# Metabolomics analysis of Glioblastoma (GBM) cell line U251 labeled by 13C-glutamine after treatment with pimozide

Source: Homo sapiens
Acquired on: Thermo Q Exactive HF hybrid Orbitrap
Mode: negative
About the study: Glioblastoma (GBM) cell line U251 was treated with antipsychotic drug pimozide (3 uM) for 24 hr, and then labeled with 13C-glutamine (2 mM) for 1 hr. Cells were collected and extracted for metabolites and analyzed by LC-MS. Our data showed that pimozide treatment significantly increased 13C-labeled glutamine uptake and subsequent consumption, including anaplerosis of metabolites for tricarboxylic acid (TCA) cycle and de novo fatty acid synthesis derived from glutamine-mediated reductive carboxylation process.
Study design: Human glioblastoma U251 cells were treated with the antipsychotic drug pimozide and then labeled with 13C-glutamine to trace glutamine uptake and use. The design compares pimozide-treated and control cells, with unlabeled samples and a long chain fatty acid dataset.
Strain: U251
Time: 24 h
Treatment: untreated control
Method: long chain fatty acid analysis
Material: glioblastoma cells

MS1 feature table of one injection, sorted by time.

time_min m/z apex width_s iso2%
13.14 559.396 1.2e5 3 -
13.14 257.103 9.4e4 4 -
13.14 233.222 7.9e4 2 -
13.14 532.342 1.8e5 3 -
13.14 323.188 1.0e5 5 -
13.15 545.275 5.4e5 4 20
13.15 550.315 5.0e5 9 -
13.15 449.757 3.7e5 3 -
13.15 457.418 2.4e5 3 -
13.15 231.215 2.3e5 3 -
13.15 377.192 2.0e5 3 -
13.15 265.148 1.2e5 4 -
13.15 379.231 1.1e5 4 -
13.15 739.541 1.1e5 3 -
13.15 242.177 1.1e5 3 -
13.15 491.298 1.0e5 1 -
13.15 323.259 1.0e5 5 -
13.15 331.140 9.4e4 4 -
13.15 442.248 7.9e4 2 -
13.15 629.480 4.1e5 2 -
13.15 425.327 3.6e5 3 -
13.15 501.264 2.9e5 3 -
13.15 293.178 2.6e5 5 -
13.15 274.211 2.4e5 3 -
13.15 456.264 2.3e5 3 -
13.15 186.114 2.0e5 5 -
13.15 389.150 1.5e5 4 -
13.15 573.349 1.4e5 3 -
13.15 578.347 1.3e5 5 -
13.15 444.276 1.3e5 2 -
13.15 349.275 1.2e5 2 -
13.15 606.378 1.2e5 4 -
13.15 557.335 1.1e5 2 -
13.15 650.433 1.0e5 2 -
13.15 431.314 9.9e4 3 -
13.15 439.243 8.7e4 2 -
13.15 429.286 8.5e4 1 -
13.15 356.263 1.1e5 11 -
13.15 375.201 9.8e4 3 -
13.15 520.153 8.9e4 2 -
13.15 713.355 1.6e5 5 -
13.15 544.278 1.4e5 4 -
13.15 196.026 1.1e5 6 -
13.15 600.370 9.1e4 1 -
13.15 348.181 9.1e4 1 -
13.15 418.296 8.5e4 1 -
13.16 367.231 3.9e5 5 -
13.16 571.356 3.3e5 3 -
13.16 437.247 2.8e5 2 -
13.16 416.199 2.7e5 6 -
13.16 478.396 2.3e5 3 -
13.16 391.207 1.9e5 3 -
13.16 536.307 1.8e5 4 -
13.16 406.196 1.7e5 7 -
13.16 637.337 1.2e5 3 -
13.16 326.187 1.1e5 2 -
13.16 245.103 1.1e5 3 -
13.16 312.179 9.9e4 2 -
13.16 464.268 9.7e4 2 -
13.16 341.306 8.5e4 3 -
13.16 740.543 8.2e4 1 -
13.16 287.224 8.2e4 3 -
13.16 346.102 8.0e4 3 -
13.16 490.294 3.1e5 3 -
13.16 538.334 2.4e5 3 -
13.16 479.278 1.1e5 2 -
13.16 354.219 2.0e5 7 -
13.16 551.318 1.5e5 8 -
13.16 456.765 1.4e5 3 -
13.16 430.300 1.2e5 2 -
13.16 389.216 3.0e5 6 -
13.16 519.150 2.5e5 13 -
13.16 485.196 2.0e5 7 -
13.16 451.343 1.6e5 3 -
13.16 212.658 1.1e5 2 -
13.16 710.455 9.8e4 5 -
13.16 432.313 9.6e4 2 -
13.16 368.235 8.2e4 4 -
13.16 414.268 1.5e5 3 -
13.16 386.289 1.4e5 6 -
13.17 223.020 1.1e5 9 -
13.17 355.195 9.5e4 5 -
13.17 341.158 8.9e4 2 -
13.17 471.183 2.1e5 19 -
13.17 435.252 9.8e4 12 -
13.17 301.011 9.1e4 14 -
13.17 691.435 8.9e4 3 -
13.17 578.517 9.4e4 2 -
13.17 428.338 1.9e5 3 -
13.17 404.294 8.6e4 1 -
13.17 402.323 8.4e4 2 -
13.18 381.231 2.7e5 4 -
13.18 405.323 1.7e5 3 -
13.18 209.005 1.5e5 177 -
13.18 716.453 1.5e5 3 -
13.18 581.480 1.3e5 2 -
13.18 341.270 1.0e5 4 -
13.18 490.331 8.1e4 4 -
13.18 410.328 2.9e5 3 -
13.18 414.324 2.1e5 3 -
13.18 206.484 1.2e5 1 -
13.18 479.411 5.2e5 2 6
13.18 501.393 1.6e5 2 -
13.18 419.338 1.4e5 3 -
13.18 562.333 8.1e4 2 -
13.18 396.312 4.2e5 3 -
13.18 419.302 1.4e5 3 -
13.18 313.239 1.2e5 3 -
13.19 279.213 9.6e4 1 -
13.19 620.395 1.0e5 3 -
13.19 311.259 9.2e4 3 -
13.19 351.127 1.8e5 3 -
13.19 298.211 1.1e5 3 -
13.20 605.479 1.1e5 4 -
13.20 634.410 8.4e4 1 -
13.20 401.191 8.7e4 3 -
13.20 255.215 1.6e5 3 -
13.20 334.208 1.3e5 3 -
13.20 677.388 8.6e4 2 -
13.20 297.208 5.6e5 3 -
13.20 525.392 1.7e5 2 -
13.21 512.186 9.1e4 8 -
13.21 443.302 9.8e4 5 -
13.21 256.087 8.3e4 3 -
13.21 503.120 1.5e5 6 -
13.21 380.130 8.8e4 3 -
13.21 257.005 7.8e4 5 -
13.21 285.207 1.2e5 3 -
13.22 544.323 1.0e5 5 -
13.22 629.479 1.6e5 2 -
13.22 613.393 8.4e4 2 -
13.22 543.320 3.8e5 4 -
13.22 283.228 2.9e5 3 -
13.23 565.361 1.2e5 3 -
13.23 401.289 1.1e5 4 -
13.23 579.377 1.1e5 2 -
13.23 433.354 9.6e4 3 -
13.23 335.260 8.9e4 3 -
13.23 397.334 1.6e5 4 -
13.23 413.247 9.1e4 3 -
13.24 414.295 1.3e5 7 -
13.24 743.404 1.7e5 10 -
13.24 420.276 1.6e5 3 -
13.25 413.291 4.7e5 8 -
13.26 678.478 8.6e4 3 -
13.26 399.276 5.5e5 8 -
13.26 479.118 1.3e5 11 -
13.26 422.207 1.1e5 8 -
13.26 557.335 2.1e5 2 -
13.26 680.408 1.8e5 6 -
13.26 701.392 1.7e5 7 -
13.26 489.192 1.0e5 9 -
13.26 215.129 8.4e4 4 -
13.26 719.472 2.9e5 4 -
13.27 372.989 2.6e5 34 -
13.27 199.134 1.4e5 4 -
13.27 459.333 9.5e4 5 -
13.27 455.339 7.8e4 3 -
13.27 568.353 1.9e5 3 -
13.27 625.338 5.4e5 6 9
13.27 439.126 5.1e5 8 -
13.27 679.410 4.1e5 7 -
13.27 421.203 4.1e5 11 -
13.27 369.302 4.1e5 4 -
13.27 554.338 2.5e5 3 -
13.27 216.854 2.0e5 9 -
13.27 370.992 1.8e5 34 -
13.27 702.395 8.4e4 7 -
13.27 349.276 8.1e4 7 -
13.27 511.359 7.8e4 2 -
13.28 427.307 1.2e5 3 -
13.30 511.303 1.9e5 4 -
13.30 278.221 1.2e5 3 -
13.30 424.178 8.9e4 9 -
13.31 587.347 8.4e4 6 -
13.31 239.202 3.6e5 3 -
13.31 508.377 2.8e5 3 -
13.31 522.393 1.6e5 3 -
13.32 373.259 7.9e4 3 -
13.33 269.212 8.9e4 5 -
13.33 387.276 1.3e5 4 -
13.34 478.330 2.0e5 3 -
13.34 461.351 9.6e4 3 -
13.34 285.207 3.3e5 4 -
13.35 447.333 1.4e5 4 -
13.35 625.207 1.4e5 3 24
13.36 543.246 1.3e5 3 36
13.36 507.269 3.9e5 3 14
13.36 553.274 3.5e5 3 -
13.36 234.011 2.5e5 3 -
13.36 570.265 1.7e5 3 -
13.36 567.291 1.4e5 3 -
13.36 621.263 8.1e4 3 -
13.37 461.326 4.0e5 3 -
13.37 375.239 2.6e5 3 -
13.37 566.385 1.1e5 3 -
13.38 462.329 1.4e5 3 -
13.39 417.285 1.1e5 7 -
13.39 774.428 8.0e4 3 -
13.40 443.301 2.5e5 3 -
